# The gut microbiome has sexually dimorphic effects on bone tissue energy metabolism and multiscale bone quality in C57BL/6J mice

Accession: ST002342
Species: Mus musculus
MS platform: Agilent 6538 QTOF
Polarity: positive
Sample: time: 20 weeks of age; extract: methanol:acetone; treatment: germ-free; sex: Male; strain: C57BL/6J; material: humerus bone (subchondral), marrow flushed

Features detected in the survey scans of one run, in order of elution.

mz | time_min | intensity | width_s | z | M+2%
135.923 | 9.32 | 3.6e3 | 7 | - | -
172.856 | 9.34 | 1.8e3 | 12 | - | -
1221.969 | 9.34 | 1.0e3 | 10 | - | -
175.915 | 9.36 | 2.7e3 | 147 | - | -
166.128 | 9.36 | 2.5e3 | 26 | - | -
159.965 | 9.38 | 1.8e3 | 25 | - | -
124.202 | 9.38 | 1.3e3 | 16 | - | -
124.229 | 9.38 | 1.2e3 | 11 | - | -
108.077 | 9.41 | 3.9e3 | 26 | - | -
123.054 | 9.41 | 2.3e3 | 63 | - | -
197.886 | 9.41 | 1.5e3 | 11 | - | -
124.249 | 9.41 | 1.2e3 | 8 | - | -
111.940 | 9.43 | 3.9e3 | 14 | - | -
616.001 | 9.43 | 2.9e3 | 7 | 3 | -
111.965 | 9.43 | 1.3e3 | 14 | - | -
214.136 | 9.45 | 2.2e3 | 61 | - | -
113.939 | 9.47 | 2.6e3 | 35 | - | -
141.957 | 9.50 | 4.6e3 | 12 | - | -
295.188 | 9.50 | 1.5e3 | 14 | - | -
148.093 | 9.52 | 1.8e3 | 12 | - | -
1259.928 | 9.52 | 1.6e3 | 16 | - | -
241.882 | 9.52 | 1.5e3 | 15 | - | -
178.889 | 9.52 | 1.1e3 | 15 | - | -
111.943 | 9.54 | 3.8e3 | 14 | - | -
121.086 | 9.54 | 1.9e3 | 63 | - | -
166.133 | 9.54 | 1.7e3 | 12 | - | -
118.907 | 9.57 | 4.1e3 | 49 | - | -
123.135 | 9.57 | 2.6e3 | 153 | - | -
128.948 | 9.57 | 2.2e3 | 20 | - | -
140.915 | 9.57 | 2.0e3 | 105 | - | -
285.276 | 9.57 | 1.5e3 | 19 | - | -
104.954 | 9.57 | 1.2e3 | 16 | - | -
164.925 | 9.59 | 2.2e3 | 23 | - | -
630.675 | 9.59 | 2.0e3 | 7 | - | -
139.117 | 9.59 | 1.9e3 | 94 | - | -
125.960 | 9.59 | 1.4e3 | 10 | - | -
126.961 | 9.61 | 4.3e3 | 11 | - | -
116.947 | 9.61 | 1.4e3 | 20 | - | -
118.964 | 9.61 | 1.2e3 | 15 | - | -
108.957 | 9.63 | 5.1e3 | 79 | - | -
126.089 | 9.63 | 1.9e3 | 50 | - | -
124.160 | 9.63 | 1.7e3 | 14 | - | -
220.880 | 9.63 | 1.7e3 | 37 | - | -
161.977 | 9.63 | 1.2e3 | 12 | - | -
124.163 | 9.68 | 2.0e3 | 18 | - | -
159.965 | 9.68 | 1.2e3 | 10 | - | -
102.053 | 9.68 | 1.2e3 | 14 | - | -
193.928 | 9.70 | 3.1e3 | 138 | - | -
353.263 | 9.70 | 1.4e3 | 14 | - | -
1221.974 | 9.70 | 1.2e3 | 14 | - | -
114.914 | 9.72 | 3.3e3 | 102 | - | -
213.886 | 9.72 | 2.3e3 | 42 | - | -
172.856 | 9.72 | 2.1e3 | 15 | - | -
124.202 | 9.72 | 1.1e3 | 20 | - | -
262.918 | 9.77 | 1.8e3 | 38 | - | -
120.903 | 9.77 | 1.5e3 | 10 | - | -
108.080 | 9.79 | 4.1e3 | 8 | - | -
128.960 | 9.79 | 2.5e3 | 27 | - | -
172.861 | 9.79 | 2.0e3 | 15 | - | -
256.902 | 9.79 | 1.9e3 | 76 | - | -
115.956 | 9.82 | 4.5e3 | 20 | - | -
130.155 | 9.82 | 1.7e3 | 20 | - | -
194.932 | 9.82 | 1.5e3 | 27 | - | -
125.960 | 9.82 | 1.4e3 | 18 | - | -
254.866 | 9.84 | 1.2e3 | 22 | - | -
108.077 | 9.88 | 3.9e3 | 22 | - | -
158.959 | 9.88 | 1.8e3 | 89 | - | -
200.852 | 9.88 | 1.7e3 | 40 | - | -
124.256 | 9.88 | 1.1e3 | 12 | - | -
193.972 | 9.91 | 1.1e3 | 12 | - | -
204.884 | 9.95 | 2.9e3 | 65 | - | -
126.961 | 9.97 | 4.0e3 | 7 | - | -
226.152 | 9.97 | 2.1e3 | 14 | - | -
132.099 | 9.97 | 1.9e3 | 35 | - | -
131.959 | 10.00 | 1.9e3 | 19 | - | -
172.856 | 10.02 | 2.0e3 | 19 | - | -
295.188 | 10.02 | 1.8e3 | 33 | - | -
285.276 | 10.02 | 1.7e3 | 11 | - | -
272.873 | 10.02 | 1.0e3 | 8 | - | -
124.229 | 10.02 | 9.3e2 | 15 | - | -
120.078 | 10.04 | 2.3e3 | 46 | - | -
139.100 | 10.04 | 2.2e3 | 30 | - | -
141.957 | 10.07 | 3.7e3 | 33 | - | -
245.095 | 10.07 | 1.9e3 | 84 | - | -
289.119 | 10.07 | 1.5e3 | 15 | - | -
215.119 | 10.07 | 1.5e3 | 20 | - | -
104.954 | 10.09 | 1.3e3 | 11 | - | -
161.101 | 10.11 | 2.0e3 | 12 | - | -
161.981 | 10.11 | 1.7e3 | 16 | - | -
213.881 | 10.11 | 1.5e3 | 7 | - | -
175.118 | 10.13 | 1.6e3 | 35 | - | -
111.943 | 10.16 | 3.7e3 | 29 | - | -
124.280 | 10.16 | 1.1e3 | 18 | - | -
267.113 | 10.18 | 1.1e3 | 12 | - | -
108.080 | 10.20 | 3.3e3 | 7 | - | -
522.785 | 10.20 | 2.3e3 | 8 | - | -
130.155 | 10.20 | 1.5e3 | 34 | - | -
131.959 | 10.20 | 1.2e3 | 31 | - | -
241.877 | 10.22 | 1.5e3 | 8 | - | -
523.032 | 10.22 | 1.2e3 | 5 | - | -
134.891 | 10.25 | 2.7e3 | 75 | - | -
166.133 | 10.25 | 2.4e3 | 22 | - | -
262.918 | 10.25 | 1.7e3 | 155 | - | -
215.124 | 10.27 | 1.5e3 | 12 | - | -
144.990 | 10.27 | 1.2e3 | 20 | - | -
241.882 | 10.29 | 1.4e3 | 8 | - | -
197.910 | 10.29 | 1.2e3 | 5 | - | -
198.125 | 10.29 | 1.1e3 | 16 | - | -
112.987 | 10.29 | 9.4e2 | 14 | - | -
111.965 | 10.31 | 1.3e3 | 12 | - | -
122.080 | 10.31 | 1.2e3 | 11 | - | -
285.271 | 10.31 | 1.2e3 | 11 | - | -
148.093 | 10.34 | 1.1e3 | 12 | - | -
226.158 | 10.34 | 1.0e3 | 15 | - | -
116.970 | 10.36 | 1.4e3 | 14 | - | -
194.932 | 10.36 | 1.3e3 | 10 | - | -
128.948 | 10.38 | 2.3e3 | 65 | - | -
124.175 | 10.38 | 1.4e3 | 12 | - | -
123.027 | 10.38 | 8.6e2 | 12 | - | -
116.928 | 10.41 | 1.1e3 | 29 | - | -
150.123 | 10.43 | 3.0e3 | 53 | - | -
161.977 | 10.45 | 1.5e3 | 26 | - | -
301.134 | 10.45 | 1.5e3 | 48 | - | -
248.893 | 10.47 | 3.1e3 | 16 | - | -
305.154 | 10.47 | 2.1e3 | 90 | - | -
220.880 | 10.50 | 2.1e3 | 68 | - | -
193.923 | 10.50 | 1.8e3 | 45 | - | -
1221.980 | 10.50 | 1.4e3 | 33 | - | -
243.936 | 10.50 | 1.4e3 | 19 | - | -
120.964 | 10.52 | 3.7e3 | 19 | - | -
353.263 | 10.52 | 1.5e3 | 18 | - | -
110.974 | 10.54 | 1.5e3 | 16 | - | -
100.939 | 10.54 | 1.3e3 | 15 | - | -
220.875 | 10.56 | 1.8e3 | 15 | - | -
130.998 | 10.56 | 1.6e3 | 52 | - | -
108.077 | 10.59 | 4.0e3 | 97 | - | -
241.877 | 10.59 | 1.4e3 | 19 | - | -
213.886 | 10.61 | 2.3e3 | 94 | - | -
204.889 | 10.61 | 2.1e3 | 15 | - | -
272.873 | 10.61 | 8.3e2 | 8 | - | -
111.943 | 10.68 | 3.2e3 | 19 | - | -
175.118 | 10.68 | 1.2e3 | 19 | - | -
1221.971 | 10.70 | 1.1e3 | 27 | - | -
102.088 | 10.72 | 1.5e3 | 11 | - | -
111.965 | 10.72 | 1.3e3 | 18 | - | -
115.956 | 10.75 | 3.5e3 | 104 | - | -
141.953 | 10.75 | 2.7e3 | 8 | - | -
100.932 | 10.77 | 1.6e3 | 12 | - | -
114.088 | 10.77 | 1.5e3 | 20 | - | -
246.857 | 10.77 | 1.3e3 | 15 | - | -
124.179 | 10.77 | 9.9e2 | 18 | - | -
204.884 | 10.79 | 1.9e3 | 14 | - | -
102.940 | 10.79 | 1.5e3 | 7 | - | -
116.947 | 10.79 | 1.0e3 | 16 | - | -
111.940 | 10.81 | 2.6e3 | 19 | - | -
124.163 | 10.81 | 1.7e3 | 22 | - | -
141.957 | 10.86 | 3.3e3 | 12 | - | -
108.957 | 10.86 | 3.3e3 | 5 | - | -
174.148 | 10.86 | 2.4e3 | 10 | - | -
120.968 | 10.88 | 4.5e3 | 14 | - | -
132.063 | 10.88 | 1.0e3 | 10 | - | -
241.882 | 10.91 | 1.6e3 | 29 | - | -
124.218 | 10.91 | 9.1e2 | 20 | - | -
161.977 | 10.93 | 1.6e3 | 18 | - | -
353.263 | 10.93 | 1.2e3 | 14 | - | -
349.176 | 10.93 | 8.8e2 | 11 | - | -
102.007 | 10.93 | 8.1e2 | 16 | - | -
120.964 | 10.97 | 3.3e3 | 7 | - | -
285.271 | 10.97 | 1.5e3 | 19 | - | -
301.134 | 10.97 | 1.3e3 | 5 | - | -
289.119 | 10.97 | 1.0e3 | 18 | - | -
126.997 | 11.00 | 2.4e3 | 93 | - | -
128.948 | 11.00 | 1.5e3 | 8 | - | -
125.960 | 11.00 | 1.4e3 | 26 | - | -
221.874 | 11.00 | 1.4e3 | 26 | - | -
197.910 | 11.00 | 1.1e3 | 15 | - | -
126.965 | 11.02 | 3.0e3 | 8 | - | -
148.906 | 11.04 | 1.2e3 | 15 | - | -
128.960 | 11.06 | 1.9e3 | 31 | - | -
305.154 | 11.06 | 1.8e3 | 25 | - | -
178.884 | 11.06 | 1.2e3 | 12 | - | -
179.904 | 11.06 | 1.2e3 | 10 | - | -
141.933 | 11.09 | 1.6e3 | 15 | - | -
1521.948 | 11.09 | 9.8e2 | 5 | - | -
121.086 | 11.15 | 1.5e3 | 68 | - | -
158.972 | 11.15 | 1.3e3 | 31 | - | -
175.118 | 11.15 | 1.2e3 | 12 | - | -
222.895 | 11.15 | 1.2e3 | 7 | - | -
110.941 | 11.18 | 2.8e3 | 65 | - | -
126.961 | 11.18 | 2.7e3 | 14 | - | -
128.948 | 11.18 | 1.6e3 | 78 | - | -
120.968 | 11.20 | 4.0e3 | 11 | - | -
161.977 | 11.20 | 1.7e3 | 22 | - | -
126.089 | 11.20 | 1.5e3 | 19 | - | -
123.139 | 11.22 | 2.1e3 | 8 | - | -
194.932 | 11.22 | 1.6e3 | 61 | - | -
243.936 | 11.22 | 1.3e3 | 33 | - | -
124.198 | 11.22 | 8.4e2 | 11 | - | -
110.071 | 11.25 | 3.7e3 | 8 | - | -
201.883 | 11.25 | 1.8e3 | 82 | - | -
